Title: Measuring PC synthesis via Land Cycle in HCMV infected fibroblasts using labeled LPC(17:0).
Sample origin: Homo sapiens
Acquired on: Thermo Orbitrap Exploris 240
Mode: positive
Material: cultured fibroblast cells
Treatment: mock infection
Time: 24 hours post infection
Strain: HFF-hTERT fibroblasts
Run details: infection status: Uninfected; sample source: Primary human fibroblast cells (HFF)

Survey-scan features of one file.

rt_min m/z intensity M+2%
6.81 929.5173 2.3e5 -
6.81 766.0225 1.3e5 -
6.81 400.1812 1.2e5 -
6.83 806.4906 3.5e5 -
6.83 759.5496 3.0e5 -
6.83 802.4903 1.6e5 -
6.84 923.5006 2.1e5 -
6.84 504.4047 1.6e5 -
6.84 833.2398 1.6e5 -
6.84 279.0932 1.4e5 -
6.87 516.4256 3.7e5 -
6.87 510.4878 3.7e5 -
6.87 532.4698 2.6e5 -
6.87 423.3807 2.2e5 -
6.87 651.5667 2.0e5 -
6.87 808.5841 1.5e5 -
6.87 808.5103 1.3e5 -
6.88 1249.8137 4.0e5 -
6.88 832.2396 2.8e5 -
6.88 838.5478 2.5e5 -
6.88 698.2547 2.1e5 -
6.88 807.4946 1.7e5 -
6.88 550.3526 1.6e5 -
6.88 687.1999 1.3e5 -
6.90 998.2872 5.0e5 47
6.91 668.5820 4.4e5 -
6.91 613.5146 4.1e5 -
6.91 753.5229 3.9e5 -
6.91 856.6052 2.8e5 -
6.91 854.5677 2.6e5 -
6.91 793.5565 2.1e5 -
6.91 569.4772 2.1e5 -
6.91 1159.9288 2.1e5 -
6.91 766.5945 1.7e5 -
6.91 821.5097 1.1e5 -
6.91 484.3841 8.0e4 -
6.92 880.5055 3.3e5 -
6.92 724.5690 2.6e5 -
6.92 814.5484 2.2e5 -
6.92 770.5579 2.1e5 -
6.92 810.5998 2.0e5 -
6.92 841.6139 9.5e4 -
6.94 668.6184 3.2e5 -
6.94 453.3938 2.9e5 -
6.94 702.5874 2.7e5 -
6.94 856.5059 2.4e5 -
6.94 368.3885 2.1e5 -
6.94 714.5059 2.0e5 -
6.95 796.5062 5.1e5 -
6.95 449.3964 5.0e5 -
6.95 734.5693 4.8e5 -
6.95 859.5273 4.7e5 -
6.95 385.3465 3.9e5 -
6.95 489.2246 3.1e5 -
6.95 530.4204 3.0e5 -
6.95 444.4410 2.1e5 -
6.95 427.4146 2.1e5 -
6.95 890.6542 1.8e5 -
6.95 761.2180 1.7e5 -
6.95 766.6458 9.3e4 -
6.96 751.5712 4.4e5 -
6.96 693.6133 3.7e5 -
6.96 712.4878 3.5e5 -
6.96 1440.8936 2.0e5 -
6.96 820.5066 1.9e5 -
6.96 1462.8761 1.6e5 -
6.96 870.5217 1.4e5 -
6.96 832.5743 1.2e5 -
6.98 736.5846 5.4e5 -
6.98 795.5589 1.9e5 -
6.99 1800.1341 2.0e5 -
6.99 528.4105 8.9e4 -
7.00 1488.8921 5.3e5 -
7.00 558.4851 5.2e5 -
7.00 927.5353 3.5e5 -
7.00 1001.5301 2.9e5 -
7.00 937.5564 2.6e5 -
7.00 698.6290 1.2e5 -
7.00 531.4235 1.1e5 -
7.02 798.5249 2.5e5 -
7.02 562.4100 2.3e5 -
7.02 737.5875 2.2e5 -
7.02 630.4785 1.0e5 -
7.03 777.5457 5.6e5 -
7.03 1194.8168 3.8e5 56
7.03 860.5397 3.6e5 -
7.03 603.5340 2.1e5 -
7.03 489.4153 2.0e5 -
7.03 688.5273 1.4e5 -
7.03 740.5748 1.3e5 -
7.04 484.2691 6.3e5 -
7.04 466.2588 4.9e5 -
7.04 818.5679 4.2e5 -
7.04 404.2068 3.7e5 -
7.04 496.3614 3.6e5 -
7.04 577.5186 3.3e5 -
7.04 517.4465 2.9e5 -
7.04 821.6945 2.8e5 -
7.04 776.5197 2.7e5 -
7.04 512.5032 2.7e5 -
